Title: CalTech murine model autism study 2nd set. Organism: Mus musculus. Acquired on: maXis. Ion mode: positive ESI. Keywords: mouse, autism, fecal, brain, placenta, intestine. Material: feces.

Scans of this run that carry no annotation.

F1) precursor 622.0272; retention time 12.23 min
135.1174	9
269.9359	10
303.2252	10
524.5042	7
540.0099	7
602.4824	7
618.4533	8
618.5056	14
619.1182	16
619.3631	54
619.4843	10
620.3810	12
620.4689	9
622.0295	100

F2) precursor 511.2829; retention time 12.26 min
142.9109	4
142.9384	100
144.9344	6
160.9491	12
201.0745	4
228.8953	4
232.0319	4
239.1797	4
270.0689	4
278.2029	5
420.2982	5
459.1035	4
469.9968	4
511.2840	25

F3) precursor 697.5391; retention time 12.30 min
99.0832	6
117.0917	6
175.1331	6
257.1327	6
264.2665	5
323.2520	5
539.4297	5
553.4878	8
578.4742	5
693.9875	8
694.4438	7
695.4772	5
695.9698	10
697.5396	100

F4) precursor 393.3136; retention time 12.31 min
125.0449	5
145.0959	5
151.0661	7
151.1539	6
153.8302	7
171.1158	6
203.0378	7
267.1735	14
268.1814	18
268.2594	7
269.1766	7
283.2346	8
324.2157	6
393.3128	100

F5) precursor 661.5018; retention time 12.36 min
118.0871	11
160.1172	10
177.0550	57
232.1314	10
264.1874	10
363.2515	18
364.2556	13
391.1943	10
643.4688	10
647.4915	12
658.4790	33
659.4493	13
659.5265	31
661.5082	100

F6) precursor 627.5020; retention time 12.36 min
106.0499	20
145.0571	18
163.0700	15
237.2232	33
266.2471	24
294.2405	42
316.2448	17
381.2744	30
399.2784	24
609.4759	31
610.4923	15
624.4738	16
625.4781	58
627.4960	100

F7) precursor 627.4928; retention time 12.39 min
87.0447	9
145.0615	18
237.2188	14
251.2361	14
266.2475	18
294.2470	20
312.2527	17
381.2817	13
399.2840	21
522.4543	9
609.4766	14
624.4871	9
625.4775	87
627.4905	100

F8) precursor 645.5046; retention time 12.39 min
115.9641	8
213.9281	11
236.9476	11
254.9553	16
255.9535	6
294.2438	5
337.2345	16
523.2488	5
607.3115	5
627.5117	6
628.4638	12
642.4797	7
643.4970	26
645.5090	100

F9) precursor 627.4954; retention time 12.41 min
106.0485	10
237.2183	23
266.2507	16
284.2583	10
294.2473	30
308.2598	10
312.2448	14
381.2760	14
609.4625	18
609.5050	11
610.4960	21
625.4813	83
625.5352	15
627.5001	100

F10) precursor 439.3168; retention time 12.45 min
80.9442	5
94.0720	7
111.1204	7
141.1639	5
173.0216	33
195.1063	6
263.1124	5
340.3237	6
375.2341	7
398.3576	8
401.0888	6
425.3096	5
437.1734	6
439.3165	100

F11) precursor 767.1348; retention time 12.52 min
117.0907	5
223.0677	5
225.0444	5
233.1680	5
300.0660	6
301.0563	5
402.9857	8
418.9951	6
420.0052	6
420.9878	7
490.0672	6
763.5009	9
764.5796	5
767.1368	100

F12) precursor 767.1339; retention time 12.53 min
149.0413	5
225.0403	5
240.0984	3
268.0050	5
299.0612	6
361.0289	3
419.9885	4
421.0006	5
490.0665	6
729.1389	4
763.5763	7
764.1724	8
764.5550	6
767.1347	100

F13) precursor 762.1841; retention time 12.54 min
147.0641	38
223.0668	36
225.0409	80
299.0646	100
357.0872	35
371.1063	43
415.0321	41
416.0421	40
418.9922	62
489.0633	38
534.9814	43
727.1516	38
759.5592	40
762.1810	69

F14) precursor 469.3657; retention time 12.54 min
145.0302	3
177.0558	7
216.1358	5
226.9493	3
244.2661	3
363.0635	3
431.7724	3
451.3248	5
457.8724	3
466.5340	15
467.2576	4
467.3170	5
467.5406	3
469.3635	100

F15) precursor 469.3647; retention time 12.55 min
149.0548	5
161.9830	4
162.0284	5
177.0555	6
216.1402	8
218.1167	4
240.1681	4
244.2607	5
288.0528	5
466.4982	5
466.5309	8
467.2934	4
467.5096	6
469.3648	100

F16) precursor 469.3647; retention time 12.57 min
81.0689	2
153.0947	2
156.8194	3
201.1090	2
207.0984	3
216.1362	4
229.1394	2
341.6530	2
466.5367	9
467.2816	2
467.3217	3
467.3761	3
467.5351	4
469.3643	100

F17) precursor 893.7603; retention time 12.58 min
165.0907	18
177.0923	4
191.1059	4
429.3708	100
430.3744	35
814.5386	10
815.0489	5
815.5525	4

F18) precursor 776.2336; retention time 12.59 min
87.0446	42
223.0663	56
225.0433	55
281.0538	42
285.0099	47
297.0843	62
299.0597	82
301.0573	46
355.0717	100
359.0254	78
371.1035	97
372.1022	41
445.1245	55
776.2294	42

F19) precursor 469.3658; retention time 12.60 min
83.0872	8
89.0584	9
126.1354	10
165.0958	9
190.9021	9
201.1191	22
207.0969	9
216.1410	14
244.2667	9
284.2678	8
425.1281	10
466.5252	15
467.5354	15
469.3610	100

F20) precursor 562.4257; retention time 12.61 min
264.2654	6
294.1091	12
295.1215	6
308.1279	10
336.1657	8
350.1743	10
364.1932	6
392.2204	14
490.3374	5
542.4908	5
559.3790	15
559.5212	6
560.3787	5
562.4267	100

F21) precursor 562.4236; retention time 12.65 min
135.1213	10
282.2704	9
308.1387	11
310.3102	16
322.1442	8
350.1761	17
378.2168	8
420.2607	8
542.4912	26
559.3819	37
559.5130	15
560.3853	21
560.5120	15
562.4230	100

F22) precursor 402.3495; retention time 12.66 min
97.1013	18
137.0598	72
138.0688	35
149.0614	15
150.0692	13
163.0776	24
177.0430	13
177.0897	65
192.1116	17
265.1114	13
346.6579	13
383.2446	14
400.2413	15
402.3477	100

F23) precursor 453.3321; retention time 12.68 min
83.0892	5
107.0869	6
165.1353	5
187.0341	71
242.0403	6
274.1028	5
313.3307	8
372.2115	5
413.7293	5
435.6926	5
443.7425	5
451.3168	7
451.4116	5
453.3350	100

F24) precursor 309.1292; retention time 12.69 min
97.0985	9
200.8514	7
201.0125	9
216.9916	11
292.1050	10
293.2005	12
307.1439	10
309.1272	100

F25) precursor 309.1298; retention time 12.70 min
123.0792	10
140.0663	10
167.0379	8
177.0140	10
216.0162	13
222.0589	5
249.1479	11
254.2492	8
281.1034	11
293.1710	7
306.8775	8
307.1651	10
307.2760	8
309.1329	100

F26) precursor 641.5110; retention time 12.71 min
106.0511	17
145.0609	24
237.2212	61
266.2480	40
294.2418	100
295.2450	16
312.2538	25
330.2614	13
381.2768	27
399.2872	36
536.4637	11
623.4982	45
624.5006	12
641.5142	62

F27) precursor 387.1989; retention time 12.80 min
80.9458	9
85.1013	10
109.0639	8
136.9708	10
140.0052	13
228.0905	9
248.1081	9
307.1707	10
339.3443	8
355.0340	9
356.8135	12
385.0699	9
385.2525	65
387.2014	100

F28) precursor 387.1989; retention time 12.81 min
80.9485	17
97.1043	23
131.0871	9
191.1367	8
240.1424	9
318.1770	15
339.2453	13
341.2114	12
347.1691	10
363.8068	21
385.1500	11
385.2556	55
385.2892	22
387.1983	100

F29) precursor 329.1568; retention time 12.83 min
133.9772	12
162.9106	14
185.1362	13
230.8860	14
245.9458	13
272.8787	12
281.8984	38
282.9086	21
284.8156	16
286.9075	16
287.9116	17
302.8362	14
327.3265	15
329.1543	100

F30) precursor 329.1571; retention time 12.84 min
128.9645	12
135.9680	15
136.1161	12
222.0373	16
257.8977	12
259.8899	15
263.8923	45
264.8978	19
281.8701	11
281.9054	30
286.1592	13
286.3120	18
288.9052	13
329.1570	100

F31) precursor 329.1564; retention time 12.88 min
145.9492	15
148.9767	12
172.0070	13
192.8792	13
208.1219	13
253.8970	14
263.8893	16
264.1563	13
265.8872	13
279.0529	12
286.9098	14
327.2205	15
327.2517	13
329.1549	100

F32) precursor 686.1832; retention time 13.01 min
117.0935	19
223.0612	37
225.0430	61
299.0611	71
300.0671	27
355.0692	97
371.1003	87
372.1033	42
373.0891	47
447.1027	21
683.5316	100
684.4728	27
684.5298	57
686.1837	39

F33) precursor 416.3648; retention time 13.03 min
82.0733	3
122.0763	5
123.0796	3
135.0821	3
150.0659	7
151.0740	54
152.0811	13
164.0786	5
177.0919	7
192.1102	3
213.1642	3
373.3188	3
414.2057	3
416.3636	100

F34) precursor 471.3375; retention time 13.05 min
99.1210	3
104.9895	8
119.0077	9
121.0998	3
133.0256	4
139.1137	3
235.1327	3
244.2604	3
295.3077	3
411.3232	3
430.2747	3
454.3466	3
469.3535	4
471.3358	100

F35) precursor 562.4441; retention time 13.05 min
281.2960	16
282.2787	94
283.2810	13
299.2957	10
309.3286	15
310.3112	100
311.3139	19
327.3369	27
548.4055	11
559.3743	23
559.4724	8
559.5202	21
560.3921	14
562.4401	68

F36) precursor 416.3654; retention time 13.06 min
123.0820	4
135.0826	4
137.0457	4
150.0696	9
151.0765	93
151.1063	4
151.1531	4
152.0784	12
161.0963	5
177.0868	5
191.1082	21
205.1198	8
266.9378	5
416.3625	100

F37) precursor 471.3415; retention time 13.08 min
83.0623	3
91.0419	4
104.9923	11
109.0999	2
119.0072	6
218.8175	3
247.1285	3
342.3488	3
425.7585	4
427.2477	3
438.2556	3
469.3328	3
469.3995	2
471.3379	100

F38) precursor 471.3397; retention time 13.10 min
104.9920	15
147.1154	5
207.0988	2
217.0394	2
238.0046	3
271.1410	3
342.3834	2
411.2841	2
411.3489	2
426.2799	3
466.2040	2
468.9850	3
469.3680	3
471.3423	100

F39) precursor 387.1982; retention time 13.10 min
125.0526	8
169.1995	8
184.8685	5
317.1666	5
339.9939	6
341.1871	10
342.1867	6
343.2246	5
361.7964	6
373.7369	5
385.2276	13
385.2549	21
385.2855	6
387.1959	100

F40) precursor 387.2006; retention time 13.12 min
132.0998	3
162.9075	4
173.1404	4
301.2710	5
331.1698	7
341.0658	4
341.1416	4
341.1938	8
369.2603	4
370.1788	3
374.2389	4
385.2578	38
385.3136	4
387.1976	100

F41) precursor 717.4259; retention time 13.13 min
151.1149	6
157.1204	4
228.1499	4
306.2741	6
441.2152	4
497.2802	69
498.2814	20
499.2936	5
681.5895	4
713.5548	6
714.4962	5
714.5536	7
715.4868	5
717.4256	100

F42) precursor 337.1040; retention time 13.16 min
95.0876	17
227.9150	10
283.0821	6
299.2537	12
319.2794	9
326.7555	8
334.9584	7
335.1105	8
335.1624	10
335.2319	8
335.2617	12
335.3062	10
335.3549	6
337.1025	100

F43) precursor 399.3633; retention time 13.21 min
80.9497	5
95.0867	8
97.0634	14
97.1000	8
109.0672	13
143.0826	8
203.1873	6
205.1290	5
241.1896	6
243.1113	6
358.0354	6
381.3030	6
397.1866	5
399.3593	100

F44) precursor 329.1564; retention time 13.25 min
119.9572	9
125.0935	9
183.0706	9
229.0477	8
231.1366	8
233.1132	8
235.9038	17
262.8967	10
263.8925	36
280.9042	11
281.9017	15
311.3135	9
327.3883	9
329.1561	100

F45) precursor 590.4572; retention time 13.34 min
280.0949	7
294.1070	8
308.1296	16
348.2011	7
392.2209	7
462.2928	7
575.4252	9
576.4265	8
587.3779	8
587.5487	94
588.3836	10
588.4412	10
588.5569	41
590.4595	100

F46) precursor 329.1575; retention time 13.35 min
113.0576	8
181.1609	9
218.8845	8
240.8752	20
245.8737	11
253.9108	13
258.8603	8
263.8902	19
280.9044	14
282.8998	8
311.2973	11
327.1530	10
327.2137	21
329.1571	100

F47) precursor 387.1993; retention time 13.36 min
157.9815	7
211.0985	6
308.9509	4
338.3812	10
339.3275	5
341.1963	11
342.1987	5
362.2174	8
379.9654	7
385.0177	6
385.1805	6
385.2201	11
385.2621	34
387.2003	100

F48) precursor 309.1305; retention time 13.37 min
87.0456	11
139.9859	8
158.0101	8
167.1837	12
169.0175	12
203.0216	8
229.1371	8
265.1387	9
274.1336	13
291.1615	8
302.2256	11
307.1918	9
309.1287	100

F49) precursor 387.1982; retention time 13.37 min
80.9471	11
159.1194	5
222.8630	7
225.1063	6
295.2546	5
306.1488	10
329.1430	6
338.8257	8
352.2986	11
379.8348	5
385.1525	9
385.1885	6
385.2548	30
387.1997	100

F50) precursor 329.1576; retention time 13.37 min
101.0679	8
195.0637	9
202.8679	9
212.8794	19
217.8909	10
221.2294	13
235.9084	8
241.8705	8
244.8858	8
263.8915	26
282.9052	13
292.1921	11
327.2859	12
329.1551	100

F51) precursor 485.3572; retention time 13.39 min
104.9931	3
119.0077	17
147.9240	5
158.9831	3
164.0736	3
179.1770	4
181.9695	4
215.2056	3
339.2814	3
369.1324	4
411.3195	5
451.8311	4
483.1481	3
485.3587	100

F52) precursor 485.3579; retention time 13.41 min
119.0073	15
156.9853	3
211.0583	3
321.2368	3
332.1413	4
338.3384	3
341.2974	4
352.9957	3
367.2364	3
411.3246	6
441.3596	3
482.2771	3
482.4515	3
485.3588	100

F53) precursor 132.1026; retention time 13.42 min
86.0973	100
111.0190	9
115.9654	5
121.9687	10
132.1032	74

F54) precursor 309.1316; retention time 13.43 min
82.9403	7
115.9628	8
123.0407	10
140.0686	9
140.8996	18
156.1345	7
235.0896	9
238.9589	10
242.9425	8
253.1680	11
285.1542	14
291.2705	9
307.1682	10
309.1271	100

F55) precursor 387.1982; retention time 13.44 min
97.1032	6
112.1227	5
134.0803	5
140.9090	5
161.1217	4
251.9139	4
329.0146	5
331.0048	4
341.1852	4
369.3147	6
384.9460	3
385.1405	5
385.2579	49
387.1998	100

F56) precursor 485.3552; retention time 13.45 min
104.9914	9
116.0742	4
119.0096	29
198.0613	4
198.0859	4
240.1114	4
266.2529	4
430.3794	5
441.2988	4
447.3633	4
453.9349	4
477.8265	4
482.3369	4
485.3565	100

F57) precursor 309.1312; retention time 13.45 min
105.0708	10
137.0588	9
169.0303	9
190.9072	11
212.8945	6
223.1452	11
270.2764	8
271.2789	6
307.1519	10
307.1971	6
307.2258	13
309.1304	100

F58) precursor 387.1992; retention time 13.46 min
186.9781	5
213.0336	6
248.1576	8
258.0917	7
339.3460	11
341.1920	13
342.1939	9
342.7732	6
367.3272	8
371.7740	6
385.1846	14
385.2544	82
385.2894	12
387.1982	100

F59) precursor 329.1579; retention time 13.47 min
115.9622	9
158.9397	10
162.0482	10
163.1379	10
245.8616	10
263.8929	23
281.9001	21
283.1496	11
314.0332	12
322.8997	21
327.1799	10
327.2144	16
327.3386	12
329.1573	100

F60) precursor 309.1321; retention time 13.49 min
80.0483	9
80.9468	8
82.9454	8
175.1375	11
239.0977	8
249.1129	14
257.1880	16
261.2455	21
269.3071	10
307.2357	15
309.1315	100

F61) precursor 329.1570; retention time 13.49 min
90.9799	9
95.0446	6
182.1119	6
193.8626	7
194.8765	6
212.0287	8
232.8575	7
235.9040	8
261.8922	7
281.8965	11
287.9136	6
288.9755	12
311.2213	8
329.1585	100

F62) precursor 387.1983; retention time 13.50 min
163.9868	5
190.9057	5
224.0308	5
339.3473	7
341.1873	18
344.8264	5
346.9773	5
379.9597	5
385.1674	5
385.2137	10
385.2542	48
385.3416	7
385.3741	4
387.2018	100

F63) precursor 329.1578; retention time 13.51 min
80.9476	10
118.9669	13
158.9676	18
164.0004	10
201.1662	9
210.8825	11
212.8828	17
217.8863	9
235.8940	14
258.1371	9
263.8891	20
281.9073	15
327.2435	12
329.1549	100

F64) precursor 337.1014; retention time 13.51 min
135.9663	7
170.9974	9
213.1128	10
222.8937	9
226.1361	14
255.0358	12
278.1574	9
296.7206	19
300.8140	7
317.2490	10
320.1437	11
335.1689	18
335.2213	39
337.1044	100

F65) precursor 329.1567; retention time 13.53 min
127.1099	13
149.0583	13
253.8876	10
255.9217	13
258.8877	11
263.8890	16
281.8996	28
282.8987	12
283.1548	15
284.1548	10
285.0714	10
286.9943	22
327.1473	15
329.1576	100

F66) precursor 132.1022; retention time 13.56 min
86.0976	100
92.9995	26
97.0101	40
105.9513	9
106.0164	20
109.0216	23
111.0219	43
112.0208	28
115.9628	32
120.0315	22
121.9654	18
132.1054	64

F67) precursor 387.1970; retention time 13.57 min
161.1112	7
163.1470	6
235.9840	8
287.1213	7
318.3219	6
330.7660	10
331.7221	10
341.1953	7
349.2670	8
366.9955	7
385.1380	9
385.2535	67
385.2968	11
387.1988	100

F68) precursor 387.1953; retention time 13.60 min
79.0557	7
90.9766	11
115.9590	6
230.8974	7
265.2206	7
295.1894	7
335.7129	9
341.1650	7
344.1299	7
349.2911	6
366.9952	7
385.1180	10
385.2589	48
387.1982	100

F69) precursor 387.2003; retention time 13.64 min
118.0914	7
184.8909	6
211.0788	5
217.0120	8
218.8410	6
307.2585	6
341.1834	22
342.7766	6
343.1969	7
343.8049	8
345.2112	5
385.2559	45
385.3005	19
387.2019	100

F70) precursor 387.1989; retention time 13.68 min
80.9444	7
90.9746	6
159.0022	7
180.8704	5
199.0278	5
259.0467	6
269.0467	5
305.8131	6
307.9431	5
341.1920	12
348.6515	7
385.2087	5
385.2534	53
387.1995	100

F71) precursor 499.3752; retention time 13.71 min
133.0226	30
141.0339	2
189.1634	2
245.2573	2
272.2951	3
335.2224	3
341.1977	3
357.2188	3
447.2103	6
453.3641	2
455.9626	2
480.3983	2
496.9259	3
499.3736	100

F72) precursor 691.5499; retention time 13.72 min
87.0431	1
184.0749	1
200.1214	1
228.7448	1
280.9650	1
361.2726	1
362.2706	1
367.8393	1
499.3707	2
596.6770	1
688.5722	1
689.4462	3
689.5309	2
691.5493	100

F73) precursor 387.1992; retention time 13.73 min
129.1064	7
135.1172	4
217.0207	6
225.0330	6
243.0665	6
283.1484	6
331.0627	7
338.3367	10
341.1985	11
351.2488	5
385.1288	8
385.2140	10
385.2569	55
387.2003	100

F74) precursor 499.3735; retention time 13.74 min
80.9492	2
87.0453	3
114.9643	3
119.0066	4
133.0224	19
256.2715	2
333.8100	2
411.3216	6
496.3929	2
496.8300	3
496.9838	2
497.2889	3
497.3416	3
499.3707	100

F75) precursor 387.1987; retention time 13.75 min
80.9508	4
81.0729	5
174.0990	4
185.0196	5
189.0237	7
257.2545	4
284.0770	6
339.2245	4
341.1922	6
343.1309	7
352.9621	5
385.2032	4
385.2579	29
387.1996	100

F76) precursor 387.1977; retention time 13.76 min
85.0289	5
216.9231	5
219.0138	5
239.2323	8
283.1564	11
322.3216	6
342.2100	8
343.9418	5
349.3076	7
385.1808	7
385.2539	48
385.2954	12
385.3565	7
387.1961	100

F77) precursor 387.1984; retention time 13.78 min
80.9515	4
90.9741	5
95.0838	7
147.0007	5
195.1197	5
219.2078	5
219.9851	5
328.0274	6
339.3482	4
341.1936	8
345.9531	6
385.2522	30
385.2875	5
387.1962	100

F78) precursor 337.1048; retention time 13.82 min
80.9478	10
123.0414	10
130.9962	12
154.0194	9
167.0659	11
199.0071	9
207.0992	10
239.2436	11
293.1936	9
296.3267	12
319.2383	8
335.0949	9
335.2142	8
337.1049	100

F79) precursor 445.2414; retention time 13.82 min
137.1349	5
217.1283	5
229.0187	5
268.9934	10
318.8439	6
380.7563	6
390.1931	5
399.2350	12
400.2317	5
442.3479	5
443.0017	6
443.2993	8
443.3293	12
445.2397	100

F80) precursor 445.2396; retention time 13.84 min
107.9656	5
115.9613	6
150.1329	4
204.0509	5
269.0043	4
316.9120	4
391.0186	4
399.2352	18
420.9918	6
427.3378	5
427.3694	4
443.2639	5
443.3320	26
445.2386	100

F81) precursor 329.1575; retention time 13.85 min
90.9799	21
96.0825	9
118.9693	12
152.9906	9
234.8918	16
263.8936	20
281.8968	14
283.9096	26
287.9139	9
304.9538	9
307.9706	9
311.2212	9
312.9814	10
329.1556	100

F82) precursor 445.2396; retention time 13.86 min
121.0951	4
165.0948	5
183.0602	6
188.0645	7
207.8743	7
291.9454	6
341.1924	5
353.2319	6
377.6927	5
399.1939	5
399.2384	11
443.2776	5
443.3236	7
445.2378	100

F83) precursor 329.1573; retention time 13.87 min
81.9400	7
99.0427	9
158.9637	7
211.0562	13
221.8686	7
227.1043	12
235.9000	8
239.0998	8
253.9037	8
263.8877	11
265.9047	8
283.1344	9
283.1559	11
329.1562	100

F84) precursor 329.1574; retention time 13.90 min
90.9789	9
141.1605	5
158.9664	12
177.0180	4
190.0243	6
242.0957	5
248.8603	7
262.9050	4
263.8879	15
280.9043	6
281.9010	13
283.1498	15
327.2072	9
329.1569	100

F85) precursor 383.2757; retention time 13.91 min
162.9975	7
167.1801	7
281.1536	7
283.1518	20
336.2724	4
341.2043	7
347.1367	5
365.7626	15
373.6623	5
379.1826	6
381.2079	5
381.2546	6
383.2752	100

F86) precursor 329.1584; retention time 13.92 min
91.0529	9
161.1277	11
183.9585	14
193.0470	10
230.8729	12
232.8591	10
258.8889	10
263.8848	29
281.8995	23
282.9425	11
283.1463	23
284.9160	12
327.2159	10
329.1570	100

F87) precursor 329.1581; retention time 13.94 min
89.0585	9
90.9775	18
149.0588	11
155.9945	10
158.9625	13
212.8789	11
247.1221	9
263.8899	27
264.8907	9
265.2530	15
283.1558	31
305.9735	16
327.2573	11
329.1573	100

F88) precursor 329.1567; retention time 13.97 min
90.9787	29
95.0484	13
158.9642	17
165.1646	20
201.0051	11
263.8886	34
269.9675	12
281.8961	25
283.1490	20
286.9018	11
326.0191	11
326.9305	10
327.2253	14
329.1572	100

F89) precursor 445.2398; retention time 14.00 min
82.9430	5
90.0539	7
135.0025	5
165.0867	5
275.1637	5
340.7855	5
340.9533	6
353.2363	5
399.2388	13
430.3321	5
442.2975	8
443.2876	8
443.3399	17
445.2406	100

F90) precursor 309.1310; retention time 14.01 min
80.9495	7
82.9444	17
115.1193	15
138.9065	12
140.9013	7
239.1450	6
245.0762	9
247.1043	7
265.1467	8
268.0922	6
268.2811	7
307.1317	8
307.1792	7
309.1333	100

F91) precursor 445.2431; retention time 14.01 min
82.9460	21
90.9777	18
131.9389	20
137.0123	18
236.9658	19
251.0444	29
276.9839	24
304.9627	17
377.0241	23
394.2221	17
399.2409	19
443.2654	18
443.2965	100
443.3359	94
